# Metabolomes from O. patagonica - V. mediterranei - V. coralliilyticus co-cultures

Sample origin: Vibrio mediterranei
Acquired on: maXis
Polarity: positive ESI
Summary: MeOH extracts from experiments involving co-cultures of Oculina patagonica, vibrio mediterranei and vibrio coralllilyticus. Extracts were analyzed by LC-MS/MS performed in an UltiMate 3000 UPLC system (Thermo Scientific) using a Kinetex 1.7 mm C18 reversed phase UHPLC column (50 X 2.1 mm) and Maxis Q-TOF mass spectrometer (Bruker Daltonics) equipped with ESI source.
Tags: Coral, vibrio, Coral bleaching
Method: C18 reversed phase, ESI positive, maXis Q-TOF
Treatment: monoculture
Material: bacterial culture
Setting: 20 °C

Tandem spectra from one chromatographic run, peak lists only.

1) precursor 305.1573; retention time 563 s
(189.088 | 5.7)
(192.062 | 7.6)
(203.144 | 8.4)
(222.027 | 9.4)
(234.896 | 10.9)
(303.144 | 25.7)
(305.156 | 100.0)

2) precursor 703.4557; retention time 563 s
(197.117 | 16.4)
(204.075 | 16.6)
(223.063 | 15.1)
(286.011 | 20.8)
(360.029 | 17.6)
(547.283 | 15.1)
(561.447 | 17.6)
(681.461 | 17.6)
(700.425 | 17.2)
(703.448 | 100.0)

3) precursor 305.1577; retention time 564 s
(165.136 | 12.1)
(262.906 | 17.7)
(303.132 | 10.9)
(303.165 | 6.3)
(305.158 | 100.0)

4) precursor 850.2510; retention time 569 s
(223.065 | 27.8)
(285.010 | 22.4)
(299.063 | 29.7)
(355.070 | 100.0)
(356.070 | 27.0)
(357.068 | 23.0)
(359.027 | 26.9)
(371.097 | 24.3)
(429.093 | 25.3)
(445.117 | 16.7)

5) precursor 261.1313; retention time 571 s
(131.089 | 11.7)
(139.874 | 5.7)
(184.105 | 6.7)
(192.872 | 6.1)
(213.085 | 8.2)
(261.133 | 100.0)

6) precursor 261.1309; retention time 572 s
(175.150 | 11.0)
(183.090 | 13.4)
(186.032 | 8.2)
(218.056 | 9.7)
(219.181 | 10.4)
(230.870 | 8.8)
(243.168 | 12.5)
(261.130 | 100.0)

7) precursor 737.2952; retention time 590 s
(214.995 | 10.3)
(441.000 | 7.7)
(457.252 | 11.4)
(564.976 | 5.9)
(569.280 | 7.3)
(569.378 | 100.0)
(569.444 | 6.2)
(570.382 | 33.2)
(571.394 | 13.3)
(735.459 | 16.9)

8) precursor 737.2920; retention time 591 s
(197.014 | 9.8)
(291.129 | 8.5)
(414.215 | 7.9)
(457.243 | 13.1)
(564.466 | 7.3)
(569.378 | 100.0)
(570.108 | 8.6)
(570.382 | 13.6)
(571.388 | 9.5)
(712.983 | 7.3)

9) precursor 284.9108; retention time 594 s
(115.965 | 100.0)
(116.970 | 51.3)
(192.872 | 63.8)
(202.856 | 49.3)
(204.862 | 41.7)
(210.880 | 45.6)
(215.892 | 48.0)
(233.901 | 41.7)
(235.897 | 48.0)
(240.868 | 39.3)

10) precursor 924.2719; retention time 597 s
(223.063 | 18.8)
(281.048 | 20.8)
(299.061 | 38.1)
(355.070 | 100.0)
(356.075 | 22.0)
(357.070 | 18.3)
(359.023 | 22.1)
(371.100 | 40.2)
(372.102 | 17.5)
(429.087 | 44.5)

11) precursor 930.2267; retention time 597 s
(149.049 | 25.3)
(286.007 | 32.0)
(299.063 | 40.1)
(355.046 | 41.1)
(355.075 | 60.2)
(356.068 | 61.3)
(357.064 | 65.4)
(358.067 | 27.6)
(431.089 | 40.2)
(930.224 | 100.0)

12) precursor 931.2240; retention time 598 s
(267.001 | 21.8)
(343.025 | 18.9)
(343.154 | 18.0)
(355.066 | 38.8)
(356.065 | 31.3)
(357.067 | 49.1)
(358.069 | 29.1)
(363.033 | 16.6)
(372.108 | 18.2)
(929.220 | 100.0)

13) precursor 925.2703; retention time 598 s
(223.067 | 29.9)
(281.052 | 37.8)
(285.010 | 20.8)
(341.010 | 21.4)
(355.070 | 100.0)
(356.083 | 25.1)
(359.027 | 28.2)
(371.105 | 20.4)
(429.082 | 47.1)
(445.121 | 34.2)

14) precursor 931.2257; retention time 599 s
(225.033 | 15.6)
(298.086 | 14.0)
(341.013 | 12.7)
(343.017 | 13.5)
(355.075 | 14.8)
(356.067 | 25.9)
(358.074 | 32.7)
(359.080 | 17.0)
(929.236 | 100.0)
(931.218 | 41.5)

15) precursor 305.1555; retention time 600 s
(108.065 | 16.8)
(118.953 | 13.6)
(133.978 | 11.9)
(134.983 | 21.9)
(137.030 | 11.9)
(215.871 | 14.1)
(215.947 | 14.1)
(217.887 | 12.6)
(233.899 | 16.8)
(305.154 | 100.0)

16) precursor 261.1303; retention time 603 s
(125.958 | 5.2)
(176.119 | 5.5)
(192.875 | 5.8)
(201.114 | 10.2)
(202.867 | 4.0)
(245.237 | 5.9)
(256.888 | 4.6)
(261.131 | 100.0)

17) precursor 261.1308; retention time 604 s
(115.959 | 8.2)
(157.019 | 6.4)
(186.049 | 6.9)
(191.134 | 8.1)
(194.873 | 8.7)
(201.109 | 8.1)
(202.874 | 16.8)
(209.838 | 6.8)
(228.892 | 10.7)
(261.129 | 100.0)

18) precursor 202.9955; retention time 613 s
(115.963 | 18.8)
(116.954 | 13.3)
(131.974 | 31.1)
(133.974 | 100.0)
(141.970 | 10.7)
(143.973 | 14.0)
(146.062 | 14.8)
(171.067 | 13.5)
(177.089 | 14.0)
(188.072 | 12.2)

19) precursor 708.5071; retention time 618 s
(439.205 | 13.3)
(495.267 | 51.2)
(496.269 | 18.7)
(548.479 | 12.8)
(551.333 | 69.4)
(552.327 | 14.0)
(607.391 | 100.0)
(608.395 | 33.9)
(663.461 | 27.6)
(664.456 | 14.6)

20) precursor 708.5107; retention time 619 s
(495.265 | 100.0)
(496.264 | 23.8)
(551.328 | 79.1)
(552.334 | 32.9)
(553.338 | 8.8)
(607.393 | 66.1)
(608.395 | 27.9)
(609.391 | 8.0)
(663.456 | 44.7)
(664.458 | 22.4)

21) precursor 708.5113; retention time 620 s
(439.207 | 26.2)
(495.263 | 100.0)
(496.267 | 31.6)
(551.326 | 82.2)
(552.333 | 22.7)
(553.336 | 7.9)
(607.387 | 60.3)
(608.399 | 21.0)
(663.459 | 30.1)
(664.455 | 11.0)

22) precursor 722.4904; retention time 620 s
(495.268 | 34.6)
(496.267 | 4.7)
(551.329 | 17.5)
(552.331 | 7.4)
(607.394 | 15.1)
(608.395 | 5.3)
(663.455 | 5.6)
(664.450 | 5.9)
(685.437 | 100.0)
(686.445 | 8.5)

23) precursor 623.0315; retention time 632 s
(289.942 | 32.2)
(351.953 | 23.7)
(393.972 | 38.1)
(413.972 | 37.5)
(415.975 | 25.1)
(475.965 | 25.2)
(477.994 | 47.4)
(540.006 | 82.8)
(558.016 | 67.0)
(623.035 | 100.0)

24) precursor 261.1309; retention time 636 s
(136.061 | 11.1)
(202.867 | 25.4)
(215.088 | 7.2)
(219.153 | 11.5)
(230.129 | 7.0)
(230.878 | 12.6)
(230.896 | 8.5)
(259.204 | 8.7)
(261.129 | 100.0)

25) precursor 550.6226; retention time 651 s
(132.995 | 14.3)
(140.975 | 10.7)
(200.932 | 9.0)
(234.013 | 10.9)
(323.128 | 10.9)
(465.164 | 9.8)
(466.977 | 10.2)
(507.008 | 9.9)
(548.607 | 9.6)
(550.623 | 100.0)

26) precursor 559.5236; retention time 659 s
(129.990 | 33.7)
(204.055 | 22.2)
(216.991 | 16.1)
(218.918 | 18.4)
(245.074 | 16.4)
(252.966 | 19.6)
(399.239 | 14.7)
(399.261 | 15.7)
(515.313 | 19.8)
(559.518 | 100.0)

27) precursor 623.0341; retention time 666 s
(252.967 | 20.2)
(310.996 | 26.2)
(359.217 | 19.7)
(415.977 | 18.3)
(455.978 | 41.1)
(476.005 | 17.6)
(477.987 | 38.2)
(540.007 | 100.0)
(541.013 | 20.2)
(623.027 | 31.2)

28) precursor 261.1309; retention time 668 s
(138.101 | 18.5)
(186.046 | 16.6)
(259.112 | 31.1)
(261.132 | 100.0)

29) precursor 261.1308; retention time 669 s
(122.061 | 11.0)
(139.968 | 10.8)
(147.084 | 9.1)
(192.046 | 9.4)
(205.041 | 4.8)
(261.128 | 100.0)

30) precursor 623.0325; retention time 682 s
(132.987 | 35.8)
(186.995 | 27.0)
(309.950 | 28.6)
(393.980 | 51.4)
(416.947 | 22.8)
(475.966 | 34.6)
(540.010 | 45.1)
(558.024 | 37.0)
(602.015 | 20.2)
(623.026 | 100.0)

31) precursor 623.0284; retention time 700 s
(106.966 | 32.5)
(123.998 | 34.6)
(158.974 | 31.0)
(210.046 | 33.9)
(331.953 | 50.9)
(475.982 | 40.1)
(540.018 | 69.3)
(558.019 | 66.1)
(620.327 | 32.9)
(623.029 | 100.0)

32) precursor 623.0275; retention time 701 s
(129.989 | 33.9)
(156.994 | 33.9)
(168.000 | 32.8)
(260.022 | 39.1)
(371.983 | 41.3)
(412.959 | 39.5)
(413.980 | 40.2)
(540.004 | 100.0)
(619.355 | 42.4)
(623.034 | 90.8)

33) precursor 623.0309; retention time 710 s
(123.997 | 26.8)
(335.057 | 21.4)
(393.975 | 27.6)
(415.985 | 35.0)
(456.016 | 20.1)
(477.989 | 32.6)
(540.013 | 55.1)
(558.016 | 33.3)
(621.413 | 25.3)
(623.035 | 100.0)

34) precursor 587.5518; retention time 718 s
(140.975 | 13.3)
(158.960 | 28.1)
(175.037 | 16.1)
(177.050 | 18.9)
(207.972 | 12.1)
(211.972 | 13.8)
(267.051 | 12.0)
(301.183 | 12.1)
(319.009 | 15.3)
(587.546 | 100.0)

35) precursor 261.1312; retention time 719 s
(126.971 | 10.7)
(138.100 | 4.0)
(155.088 | 6.7)
(164.069 | 8.9)
(210.885 | 3.4)
(215.895 | 17.2)
(217.144 | 8.4)
(233.890 | 7.3)
(236.095 | 4.4)
(261.130 | 100.0)

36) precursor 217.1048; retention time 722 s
(129.029 | 11.1)
(161.100 | 17.2)
(183.080 | 7.0)
(186.100 | 6.9)
(188.144 | 9.3)
(199.124 | 10.7)
(200.077 | 5.5)
(202.129 | 10.0)
(215.160 | 8.9)
(217.105 | 100.0)

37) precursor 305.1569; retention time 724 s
(220.182 | 3.5)
(234.893 | 4.6)
(235.079 | 4.3)
(247.154 | 5.3)
(284.053 | 5.8)
(289.225 | 4.9)
(303.136 | 10.6)
(305.156 | 100.0)

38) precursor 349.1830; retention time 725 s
(119.956 | 12.8)
(224.211 | 11.7)
(232.983 | 5.1)
(273.145 | 5.9)
(280.126 | 9.7)
(293.211 | 4.7)
(347.156 | 7.6)
(347.205 | 6.9)
(349.183 | 100.0)

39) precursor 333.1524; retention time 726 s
(129.989 | 10.3)
(249.072 | 10.1)
(275.132 | 13.2)
(331.297 | 14.0)
(333.150 | 100.0)

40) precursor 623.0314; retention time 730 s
(247.937 | 16.1)
(290.929 | 14.5)
(415.989 | 20.1)
(435.988 | 14.0)
(455.985 | 15.3)
(475.998 | 24.4)
(477.986 | 63.6)
(540.010 | 100.0)
(558.023 | 33.0)
(623.027 | 90.6)

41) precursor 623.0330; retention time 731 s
(267.944 | 13.6)
(269.943 | 10.4)
(331.948 | 12.9)
(351.979 | 13.2)
(455.989 | 27.1)
(475.993 | 18.0)
(477.994 | 41.2)
(540.008 | 72.4)
(558.023 | 38.6)
(623.034 | 100.0)

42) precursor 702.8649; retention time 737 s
(158.967 | 23.0)
(226.951 | 100.0)
(227.959 | 4.3)
(294.856 | 3.5)
(294.935 | 5.0)
(362.927 | 11.8)
(430.914 | 11.3)
(430.990 | 3.8)
(431.908 | 4.3)
(521.005 | 6.4)

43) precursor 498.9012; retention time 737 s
(158.965 | 100.0)
(203.907 | 6.5)
(226.952 | 44.4)
(229.948 | 10.9)
(252.874 | 7.1)
(286.949 | 6.8)
(294.116 | 6.5)
(367.815 | 10.2)
(481.327 | 4.7)

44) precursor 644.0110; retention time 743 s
(110.075 | 23.6)
(128.019 | 19.3)
(199.110 | 13.1)
(233.947 | 14.5)
(323.930 | 11.7)
(367.022 | 12.2)
(367.243 | 12.6)
(415.779 | 16.7)
(433.427 | 13.5)
(644.011 | 100.0)

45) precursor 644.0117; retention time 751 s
(130.979 | 8.2)
(158.894 | 7.8)
(165.105 | 7.9)
(200.871 | 8.5)
(214.917 | 25.3)
(246.867 | 10.9)
(380.035 | 9.6)
(485.739 | 7.9)
(582.030 | 8.2)
(644.010 | 100.0)

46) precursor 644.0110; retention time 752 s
(174.899 | 46.1)
(202.891 | 46.7)
(244.810 | 48.9)
(260.846 | 46.1)
(263.956 | 46.7)
(444.787 | 46.1)
(473.738 | 68.7)
(539.202 | 68.7)
(595.519 | 47.2)
(602.024 | 100.0)

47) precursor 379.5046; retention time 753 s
(115.961 | 100.0)
(133.967 | 17.5)
(140.997 | 21.1)
(230.888 | 24.4)
(266.822 | 19.2)
(278.838 | 18.0)
(288.985 | 20.4)
(300.823 | 17.6)
(349.997 | 18.5)
(353.966 | 18.0)

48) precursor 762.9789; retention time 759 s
(172.858 | 19.0)
(539.999 | 26.8)
(602.022 | 50.1)
(603.010 | 17.1)
(677.962 | 100.0)
(695.968 | 48.3)
(705.966 | 18.4)
(721.949 | 58.3)
(722.960 | 27.5)
(739.966 | 32.3)

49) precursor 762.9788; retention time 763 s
(596.665 | 19.1)
(602.014 | 28.9)
(677.965 | 100.0)
(678.974 | 15.8)
(695.965 | 30.9)
(705.992 | 22.3)
(706.982 | 18.5)
(721.962 | 39.3)
(723.994 | 15.6)
(739.962 | 31.0)

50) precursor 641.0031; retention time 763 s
(238.976 | 25.2)
(249.906 | 22.7)
(348.784 | 25.5)
(448.717 | 29.1)
(465.180 | 29.9)
(533.725 | 28.0)
(561.664 | 21.3)
(601.893 | 24.9)
(602.020 | 100.0)
(622.025 | 22.7)

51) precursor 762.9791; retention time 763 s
(266.963 | 18.4)
(321.775 | 16.7)
(602.022 | 30.9)
(622.040 | 16.8)
(639.141 | 15.1)
(677.967 | 100.0)
(678.987 | 21.3)
(695.966 | 59.5)
(721.966 | 49.5)
(722.959 | 16.2)

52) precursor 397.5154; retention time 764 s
(113.965 | 34.4)
(115.960 | 100.0)
(133.974 | 17.1)
(151.981 | 43.6)
(250.907 | 15.8)
(256.964 | 19.0)
(271.995 | 22.0)
(298.974 | 19.8)
(360.006 | 16.9)
(375.964 | 18.8)

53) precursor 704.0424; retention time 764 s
(344.771 | 10.7)
(378.874 | 11.5)
(417.066 | 10.0)
(441.836 | 8.1)
(589.774 | 8.4)
(602.028 | 9.9)
(623.046 | 9.0)
(644.009 | 100.0)
(645.023 | 9.9)
(646.043 | 8.0)

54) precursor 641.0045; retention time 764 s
(174.898 | 89.2)
(204.889 | 80.2)
(406.764 | 85.6)
(470.541 | 99.1)
(504.674 | 64.8)
(534.851 | 76.6)
(549.179 | 82.0)
(562.001 | 66.7)
(602.011 | 100.0)
(602.086 | 76.6)

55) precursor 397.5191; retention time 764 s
(115.961 | 100.0)
(116.964 | 16.8)
(133.971 | 42.6)
(144.000 | 19.2)
(151.983 | 25.4)
(157.991 | 14.5)
(269.944 | 24.6)
(287.971 | 21.1)
(298.975 | 22.3)
(305.982 | 16.3)

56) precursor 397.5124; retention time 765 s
(115.959 | 100.0)
(133.970 | 59.1)
(207.957 | 26.0)
(227.928 | 26.5)
(239.899 | 18.8)
(247.934 | 21.8)
(270.984 | 18.2)
(289.943 | 19.6)
(330.922 | 21.6)
(393.971 | 19.3)

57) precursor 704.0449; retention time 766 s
(158.972 | 14.3)
(214.914 | 12.4)
(250.944 | 14.8)
(262.063 | 12.7)
(449.310 | 13.3)
(532.702 | 12.4)
(580.676 | 16.5)
(616.244 | 14.0)
(622.007 | 12.7)
(644.008 | 100.0)

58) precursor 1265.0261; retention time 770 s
(572.627 | 8.1)
(579.988 | 18.7)
(586.041 | 9.7)
(595.607 | 7.4)
(623.701 | 7.7)
(624.046 | 8.9)
(644.010 | 100.0)
(645.005 | 16.1)
(646.014 | 10.3)
(705.981 | 9.8)

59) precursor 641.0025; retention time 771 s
(159.114 | 35.9)
(159.968 | 30.8)
(380.404 | 29.5)
(394.791 | 34.6)
(469.784 | 34.6)
(470.221 | 39.3)
(525.416 | 40.2)
(540.006 | 76.1)
(602.016 | 100.0)
(622.081 | 31.6)

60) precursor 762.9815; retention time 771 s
(457.962 | 14.2)
(540.013 | 14.2)
(564.018 | 17.8)
(602.022 | 39.8)
(608.875 | 14.2)
(675.960 | 16.7)
(677.973 | 100.0)
(678.966 | 43.3)
(695.962 | 35.0)
(721.958 | 30.2)
